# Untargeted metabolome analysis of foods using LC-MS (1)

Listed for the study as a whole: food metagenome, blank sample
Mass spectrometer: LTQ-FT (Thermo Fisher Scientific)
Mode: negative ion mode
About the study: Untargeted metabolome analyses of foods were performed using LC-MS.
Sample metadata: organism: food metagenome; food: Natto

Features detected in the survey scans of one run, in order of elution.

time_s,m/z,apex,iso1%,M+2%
3428,1004.517,9.6e4,32,-
3428,688.313,8.1e4,65,-
3430,1406.641,1.3e5,180,-
3432,1123.546,1.6e5,125,-
3436,1435.575,2.1e5,41,14
3436,743.267,1.5e5,34,-
3436,1363.620,6.3e4,82,41
3440,1273.687,1.3e5,63,30
3442,1347.625,1.1e5,61,29
3444,985.467,9.4e4,58,-
3446,588.268,2.0e5,26,4
3455,604.246,9.4e4,28,-
3457,746.299,6.9e4,36,-
3458,989.534,9.2e4,46,17
3460,987.519,6.8e4,55,-
3465,858.332,5.8e4,46,-
3468,772.373,7.0e4,38,-
3470,1002.463,1.0e5,45,12
3470,1001.440,9.9e4,58,23
3470,644.199,8.4e4,35,-
3470,1105.503,7.6e4,67,26
3470,1001.534,6.8e4,39,-
3473,991.470,2.7e5,48,25
3473,1018.488,1.0e5,38,14
3473,714.294,6.5e4,28,-
3477,1001.461,1.8e5,-,-
3481,1465.655,1.1e5,77,42
3483,1015.477,1.2e5,48,-
3484,1006.508,6.7e4,152,-
3487,1333.611,2.7e5,146,-
3487,1254.584,1.8e5,132,-
3487,1260.583,5.6e4,127,-
3489,1325.614,2.6e5,142,-
3489,1172.641,1.4e5,71,24
3489,1019.509,8.2e4,53,-
3491,1349.117,1.0e5,33,-
3491,1405.631,9.4e4,77,35
3491,1349.618,5.8e4,28,-
3493,1481.648,8.8e4,80,40
3493,588.268,8.3e4,26,-
3498,1289.604,6.4e4,224,-
3501,696.310,1.0e5,-,-
3503,1347.627,1.7e5,78,-
3503,1348.130,7.8e4,170,-
3511,749.461,1.5e5,38,7
3511,729.492,6.0e4,37,8
3517,957.509,1.2e5,49,14
3517,1281.615,5.9e4,74,27
3520,683.437,2.1e5,36,6
3529,1085.606,8.4e4,54,23
3531,1027.513,6.8e4,61,22
3531,1144.499,5.6e4,73,23
3533,697.417,1.9e5,38,8
3533,973.504,6.3e4,57,-
3538,1289.585,5.9e4,56,-
3540,1465.652,1.3e5,67,31
3540,1310.606,9.0e4,127,-
3540,430.281,6.9e4,24,-
3543,608.309,6.5e4,28,-
3545,1334.109,1.4e5,40,-
3545,1334.611,1.0e5,31,-
3545,1325.612,6.4e4,142,-
3547,1216.574,1.2e5,120,-
3547,1097.455,8.3e4,52,16
3549,1234.587,2.7e5,24,4
3549,1277.583,2.7e5,61,24
3552,815.415,8.4e4,46,9
3552,1079.495,6.2e4,-,-
3554,1332.602,1.5e5,154,-
3559,588.268,2.6e5,28,-
3559,523.147,8.6e4,21,-
3561,961.459,7.0e4,50,24
3561,1179.555,5.6e4,142,-
3563,1389.637,1.5e5,76,30
3563,1433.629,1.3e5,76,-
3563,1017.492,6.6e4,50,-
3567,830.279,5.6e4,46,14
3576,791.267,2.6e5,38,9
3578,428.266,8.0e4,20,-
3583,757.282,3.1e5,37,8
3583,1435.570,2.1e5,-,-
3591,843.105,5.6e4,-,-
3602,971.486,1.0e5,60,-
3606,1017.491,7.1e4,54,22
3608,1247.573,1.2e5,55,24
3608,1435.573,1.2e5,84,17
3610,1354.612,2.9e5,137,-
3610,1005.501,9.4e4,116,-
3610,1237.579,7.9e4,139,-
3612,1122.538,2.1e5,146,-
3612,1318.605,1.9e5,138,-
3612,430.281,5.6e4,24,-
3614,855.439,1.1e5,43,13
3614,597.236,1.0e5,27,6
3614,791.268,7.6e4,34,11
3616,1321.600,6.4e4,30,-
3621,1274.091,1.9e5,53,8
3623,973.503,6.9e4,46,15
3623,1427.644,6.9e4,145,-
3628,1346.616,1.9e5,163,-
3628,1369.620,7.6e4,123,-
3644,1115.545,1.3e5,116,-
3656,1092.544,6.1e4,118,-
3656,1289.582,5.7e4,56,-
3658,671.328,6.9e4,35,-
3658,890.336,6.1e4,43,-
3660,765.443,2.7e5,38,9
3660,1405.631,1.8e5,65,30
3660,473.276,7.3e4,24,-
3660,402.286,5.9e4,21,-
3663,1346.616,6.1e4,133,-
3665,955.492,1.5e5,50,29
3667,979.333,6.6e4,53,15
3671,1274.089,2.9e5,41,6
3679,1017.493,3.0e5,49,16
3679,971.489,1.7e5,51,16
3688,1003.514,8.3e4,50,18
3690,331.249,8.8e4,17,-
3695,398.255,1.1e5,18,-
3705,1043.508,6.0e4,54,19
3707,1273.588,1.7e5,65,26
3712,414.261,6.1e4,19,-
3715,772.371,1.3e5,50,10
3721,1389.636,2.2e5,91,34
3721,1390.138,1.5e5,131,-
3723,1243.577,2.3e5,68,25
3725,781.437,1.4e5,42,10
3742,1117.580,6.5e4,63,23
3745,1271.572,1.1e5,68,-
3747,955.493,1.5e5,51,13
3754,269.046,1.4e5,-,-
3754,649.396,1.2e5,39,7
3754,1319.594,7.4e4,72,29
3756,1273.588,1.6e5,65,25
3760,1241.542,9.6e4,73,28
3770,327.218,8.0e4,19,-
3770,386.255,6.6e4,17,-
3772,372.276,8.3e4,18,-
3772,1057.524,6.8e4,71,18
3774,772.371,1.3e5,45,11
3776,398.255,2.0e5,18,2
3776,899.526,6.5e4,46,11
3781,1408.614,8.6e4,159,-
3781,1277.601,8.4e4,-,-
3781,1248.562,6.6e4,134,-
3788,1274.527,7.8e4,-,-
3802,1114.540,6.5e4,96,-
3818,941.512,2.8e5,51,13
3825,991.469,8.4e4,42,24
3834,683.436,2.5e5,29,5
3836,1043.510,9.4e4,51,-
3836,1069.525,6.4e4,55,26
3838,1142.557,9.2e4,124,-
3838,1091.539,7.6e4,121,-
3838,997.504,6.5e4,48,-
3838,975.475,5.7e4,56,27
3840,999.520,2.5e5,122,-
3840,1244.083,9.5e4,39,-
3850,1003.474,2.4e5,45,21
3850,1020.504,7.7e4,68,24
3850,690.570,6.4e4,-,-
3852,1003.455,9.2e4,50,11
3852,843.105,6.3e4,-,-
3852,964.837,6.0e4,-,-
3852,962.256,5.6e4,-,-
3855,1437.192,5.8e4,51,-
3855,200.709,5.6e4,-,-
3857,993.486,3.1e5,47,23
3857,613.831,6.3e4,-,-
3857,690.555,6.3e4,-,-
3864,487.303,5.7e4,24,-
3870,925.483,5.6e4,50,-
3872,971.488,1.2e5,47,-
3877,997.505,5.9e4,44,-
3887,368.245,7.2e4,-,-
3893,368.245,1.2e5,17,-
3895,1001.498,3.0e5,53,-
3900,999.484,7.8e4,49,-
3900,841.557,6.6e4,45,-
3902,1101.552,2.7e5,53,20
3902,428.278,1.8e5,22,-
3902,410.267,8.8e4,21,-
3902,1055.547,8.5e4,47,20
3904,1354.798,5.7e4,52,37
3906,400.271,2.5e5,-,-
3910,829.559,1.8e5,40,10
3914,562.955,6.9e4,-,-
3914,562.076,6.0e4,-,-
3914,975.513,6.0e4,22,-
3917,1412.783,8.8e4,138,-
3917,789.191,6.2e4,-,-
3917,801.552,5.9e4,39,-
3919,941.480,2.0e5,62,24
3919,747.097,5.8e4,-,-
3921,941.463,1.1e5,52,21
3921,945.527,9.8e4,22,-
3921,613.819,8.1e4,-,-
3921,941.548,6.8e4,-,-
3926,690.542,8.7e4,-,-
3926,988.450,6.0e4,-,-
3926,552.434,5.7e4,-,-
3927,988.484,2.5e5,-,-
3927,988.465,1.0e5,-,-
3927,197.509,9.6e4,-,-
3927,987.583,7.3e4,57,36
3927,613.811,5.8e4,-,-
3927,987.426,5.7e4,62,-
3930,612.651,7.2e4,-,-
3930,987.607,5.6e4,47,-
3932,614.743,7.4e4,-,-
3932,690.575,6.8e4,-,-
3936,843.105,8.8e4,-,-
3940,1120.630,5.9e4,-,-
3945,613.825,7.2e4,-,-
3945,789.197,5.8e4,-,-
3945,552.447,5.7e4,-,-
3948,690.560,8.3e4,-,-
3948,750.210,7.1e4,-,-
3948,1298.771,6.4e4,90,31
3950,987.460,2.1e5,-,-
3950,980.493,9.8e4,-,-
3950,517.722,6.2e4,-,-
3950,959.693,5.9e4,-,-
3952,964.835,8.0e4,-,-
3952,987.571,7.9e4,82,-
3952,962.257,7.3e4,-,-
3952,967.427,6.3e4,-,-
3952,987.595,5.7e4,66,-
3954,989.488,1.5e5,25,-
3954,197.509,9.6e4,-,-
3954,613.803,7.7e4,-,-
3954,789.173,6.1e4,-,-
3954,989.470,5.8e4,-,-
3954,552.425,5.7e4,-,-
3956,991.532,3.0e5,-,-
3956,987.555,1.8e5,-,-
3956,613.824,7.2e4,-,-
3958,971.490,1.6e5,68,-
3958,925.486,1.2e5,45,-
3960,428.278,5.9e4,-,-
3962,909.490,7.6e4,46,-
3965,955.495,1.5e5,56,-
3969,911.506,5.9e4,54,16
3972,1011.519,1.1e5,56,15
3972,562.361,9.0e4,25,-
3976,1354.797,6.9e4,76,32
3978,412.271,2.2e5,23,2
3978,501.319,1.2e5,22,-
3978,1001.499,6.3e4,61,-
3980,793.440,2.0e5,41,9
3985,653.263,1.0e5,31,7
3989,647.381,8.2e4,36,-
3989,725.449,7.3e4,32,7
3994,648.360,8.6e4,33,7
3999,895.470,8.3e4,48,-
4007,943.489,1.8e5,57,16
4007,1132.515,1.1e5,49,-
4009,400.270,1.9e5,21,-
4011,909.483,1.3e5,51,15
4011,1133.184,8.7e4,-,-
4013,690.561,5.6e4,-,-
4016,1132.850,1.2e5,-,-
4018,1132.181,6.5e4,-,-
4021,1071.536,9.7e4,61,22
4023,955.489,2.7e5,50,11
4034,793.438,1.5e5,45,7
4034,1027.510,1.4e5,55,-
4037,370.260,9.6e4,14,-
4041,370.260,1.5e5,17,-
4045,1029.531,1.4e5,58,19
4045,983.525,1.3e5,53,12
4045,943.494,1.2e5,56,15
4049,690.525,7.0e4,-,-
4049,613.804,6.5e4,-,-
4051,1270.777,9.4e4,77,32
4053,911.454,1.2e5,-,-
4053,191.507,8.3e4,-,-
4053,913.480,7.3e4,25,-
4053,958.544,7.0e4,-,-
4056,613.814,6.5e4,-,-
4056,612.651,5.7e4,-,-
4058,562.956,7.7e4,-,-
4058,750.211,6.8e4,-,-
4060,964.837,8.0e4,-,-
4060,614.745,6.9e4,-,-
4060,1120.625,5.8e4,-,-
4063,843.105,8.2e4,-,-
4063,673.226,5.8e4,-,-
4065,962.255,7.9e4,-,-
4065,959.687,6.8e4,-,-
4065,561.199,6.1e4,-,-
4065,517.720,6.0e4,-,-
4065,967.432,5.9e4,-,-
4067,690.565,7.7e4,-,-
4067,1354.808,7.4e4,89,30
4067,613.837,7.3e4,-,-
4067,789.215,5.8e4,-,-
4069,191.507,8.2e4,-,-
4069,690.552,8.1e4,-,-
4069,613.825,7.6e4,-,-
4069,911.534,7.3e4,36,-
4069,912.460,7.1e4,-,-
4069,957.570,6.4e4,-,-
4069,789.204,6.0e4,-,-
4071,912.476,1.9e5,-,-
4071,957.544,1.2e5,40,20
4071,957.443,9.4e4,62,22
4073,974.500,2.6e5,53,-
4073,1324.789,1.0e5,81,-
4075,690.535,5.8e4,-,-
4077,911.471,2.9e5,-,-
4077,897.489,1.2e5,54,14
4082,715.177,1.7e5,40,56
4082,719.173,5.6e4,29,-
4086,941.511,2.0e5,45,14
4086,765.445,1.4e5,40,9
4088,809.435,2.5e5,40,12
4090,1045.525,3.0e5,53,20
4090,988.520,2.8e5,23,6
4093,515.335,1.3e5,23,-
4093,961.495,1.0e5,40,22
4095,599.321,2.1e5,-,-
4095,1027.514,1.7e5,59,-
4095,981.508,6.3e4,47,-
4101,1111.536,2.9e5,60,17
4101,633.402,2.2e5,33,-
4101,662.377,1.3e5,35,5
4101,635.417,9.0e4,33,5
4103,600.325,5.7e4,-,-
4105,883.420,9.3e4,40,14
4105,975.476,9.1e4,45,21
4107,1129.548,9.7e4,52,26
4107,1083.542,6.0e4,72,23
4109,985.466,5.7e4,71,25
4113,973.453,9.9e4,48,-
4113,858.451,9.3e4,59,-
4115,1124.679,2.1e5,59,19
4115,831.432,1.1e5,41,23
4118,613.827,5.9e4,-,-
4120,795.414,9.1e4,44,11
4122,159.094,7.3e4,-,-
4122,843.105,6.6e4,-,-
4122,1198.753,5.9e4,74,26
4124,690.554,6.4e4,-,-
4124,562.956,6.0e4,-,-
4124,614.744,5.7e4,-,-
4126,796.432,8.0e4,-,-
4126,964.836,6.1e4,-,-
4126,962.256,6.1e4,-,-
4128,370.260,1.5e5,21,-
4128,690.540,5.6e4,-,-
4130,829.581,2.0e5,48,17
4145,941.514,7.4e4,-,-
4147,941.478,6.1e4,51,13
4154,987.518,1.9e5,49,14
4154,1031.508,1.8e5,48,15
4156,325.214,6.3e4,16,-
4158,885.593,2.6e5,44,11
4173,973.451,1.8e5,43,12
4192,781.448,6.6e4,34,10
4201,442.293,6.7e4,18,-
4203,1103.523,7.7e4,56,29
4206,671.351,7.0e4,33,-
4208,1208.748,1.1e5,64,27
4216,828.441,1.2e5,44,-
4216,801.422,1.1e5,42,24
4216,153.092,5.7e4,-,-
4218,765.465,8.8e4,38,11
4218,765.401,6.7e4,59,13
4224,1146.701,1.0e5,73,42
4231,1019.502,1.2e5,52,29
4236,795.455,7.7e4,45,10
4247,459.297,7.9e4,22,-
4251,370.260,7.3e4,21,-
4265,953.512,9.0e4,52,-
4265,949.450,5.8e4,42,11
4270,987.517,1.5e5,51,15
4270,358.260,1.4e5,15,-
4270,971.486,8.5e4,49,10
4278,971.521,1.4e5,48,14
4280,384.276,1.3e5,20,1
4280,811.397,5.7e4,37,9
4283,382.260,9.8e4,18,-
4297,931.483,1.4e5,49,24
4297,958.505,5.9e4,42,11
4297,855.477,5.7e4,49,14
4299,721.366,9.1e4,31,7
4299,809.434,6.6e4,40,10
4299,839.445,6.2e4,37,10
4307,456.308,7.3e4,20,-
4309,513.355,9.1e4,26,3
4311,671.350,1.5e5,27,5
4318,953.513,1.2e5,54,17
4321,999.518,1.6e5,54,14
4321,825.465,8.8e4,40,12
4325,370.260,1.1e5,17,-
4325,1073.510,6.7e4,58,33
4330,885.435,1.4e5,44,11
4335,633.401,1.9e5,36,6
4359,394.260,6.9e4,19,-
